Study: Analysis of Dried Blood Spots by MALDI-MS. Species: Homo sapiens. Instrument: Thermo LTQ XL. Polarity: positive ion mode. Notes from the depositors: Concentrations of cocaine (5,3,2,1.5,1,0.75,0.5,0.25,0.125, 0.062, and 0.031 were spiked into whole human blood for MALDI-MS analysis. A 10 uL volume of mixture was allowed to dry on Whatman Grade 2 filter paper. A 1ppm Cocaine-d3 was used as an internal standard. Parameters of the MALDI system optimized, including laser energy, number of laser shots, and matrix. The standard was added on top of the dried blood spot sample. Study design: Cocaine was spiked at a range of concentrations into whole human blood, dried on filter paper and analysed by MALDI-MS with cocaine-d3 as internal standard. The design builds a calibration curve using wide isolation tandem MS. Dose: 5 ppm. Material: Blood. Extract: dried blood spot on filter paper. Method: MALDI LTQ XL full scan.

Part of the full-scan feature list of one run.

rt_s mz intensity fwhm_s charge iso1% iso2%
26 295.9 1.0e5 4 - - -
26 295.6 1.0e5 2 - - -
26 230.3 1.0e5 2 - - -
26 300.2 1.0e5 2 - - -
26 427.2 1.0e5 1 - - -
26 299.0 9.9e4 2 - - -
26 309.2 9.9e4 2 - - -
26 299.5 9.9e4 3 - - -
26 386.3 9.8e4 2 - - -
26 299.9 9.8e4 2 - - -
26 390.3 9.7e4 2 - - -
26 238.8 9.7e4 1 - - -
26 243.2 9.7e4 2 - - -
26 203.3 9.6e4 2 - - -
26 425.2 9.5e4 2 - - -
26 400.3 9.5e4 2 - - -
26 257.2 9.4e4 2 - - -
26 310.9 9.4e4 2 - - -
26 262.0 9.4e4 2 - - -
26 243.9 9.3e4 2 - - -
26 310.2 9.3e4 4 - - -
26 412.3 9.2e4 1 - - -
26 262.5 9.2e4 2 - - -
26 393.3 9.1e4 2 - - -
26 378.4 9.1e4 2 - - -
26 284.7 9.1e4 2 - - -
26 287.2 9.0e4 2 - - -
26 398.3 9.0e4 2 - - -
26 173.4 8.9e4 2 - - -
26 344.6 8.9e4 3 - - -
26 372.4 8.8e4 3 - - -
26 258.4 8.7e4 2 - - -
26 435.2 8.7e4 2 - - -
26 423.3 8.5e4 2 - - -
26 332.7 8.5e4 3 - - -
26 414.3 8.5e4 2 - - -
26 258.0 8.5e4 2 - - -
26 212.1 8.4e4 3 - - -
26 321.0 8.4e4 2 - - -
26 421.2 8.2e4 2 - - -
26 424.2 8.2e4 3 - - -
26 231.8 8.1e4 3 - - -
26 185.5 8.1e4 2 - - -
26 422.2 8.1e4 2 - - -
26 402.3 8.1e4 2 - - -
26 196.5 8.1e4 2 - - -
26 204.0 8.1e4 2 - - -
26 410.3 8.0e4 2 - - -
26 174.9 7.9e4 2 - - -
26 417.3 7.9e4 2 - - -
26 175.3 7.8e4 4 - - -
26 449.2 7.8e4 1 - - -
26 192.1 7.8e4 2 - - -
26 346.5 7.6e4 2 - - -
26 285.5 7.6e4 1 - - -
26 287.0 7.6e4 2 - - -
26 196.2 7.6e4 2 - - -
26 319.1 7.6e4 2 - - -
26 204.9 7.5e4 1 - - -
26 195.9 7.5e4 2 - - -
26 249.2 7.5e4 3 - - -
26 439.2 7.5e4 1 - - -
26 368.4 7.5e4 1 - - -
26 407.3 7.5e4 2 - - -
26 232.4 7.5e4 2 - - -
26 451.2 7.3e4 2 - - -
26 331.1 7.3e4 1 - - -
26 192.6 7.2e4 2 - - -
26 197.0 7.2e4 2 - - -
26 380.4 7.2e4 2 - - -
26 395.3 7.1e4 1 - - -
26 172.4 7.1e4 2 - - -
26 426.2 6.9e4 2 - - -
26 197.4 6.9e4 2 - - -
26 382.4 6.9e4 3 - - -
26 438.3 6.9e4 2 1 5 -
26 370.4 6.8e4 2 - - -
26 396.3 6.8e4 2 - - -
26 232.7 6.8e4 2 - - -
26 433.2 6.7e4 1 - - -
26 404.3 6.7e4 1 - - -
26 197.8 6.7e4 4 - - -
26 441.2 6.7e4 3 - - -
26 236.2 6.5e4 2 - - -
26 428.3 6.5e4 1 - - -
26 334.8 6.4e4 1 - - -
26 459.2 6.4e4 3 - - -
26 195.2 6.3e4 3 - - -
26 260.0 6.3e4 2 - - -
26 161.9 6.1e4 3 - - -
26 416.3 6.1e4 2 - - -
26 201.1 6.1e4 2 - - -
26 165.3 6.0e4 2 - - -
26 198.2 6.0e4 3 - - -
26 431.2 5.9e4 2 - - -
26 260.3 5.9e4 2 - - -
26 205.8 5.9e4 2 - - -
26 461.2 5.9e4 2 - - -
26 161.4 5.9e4 1 - - -
28 110.2 1.8e5 4 - - -
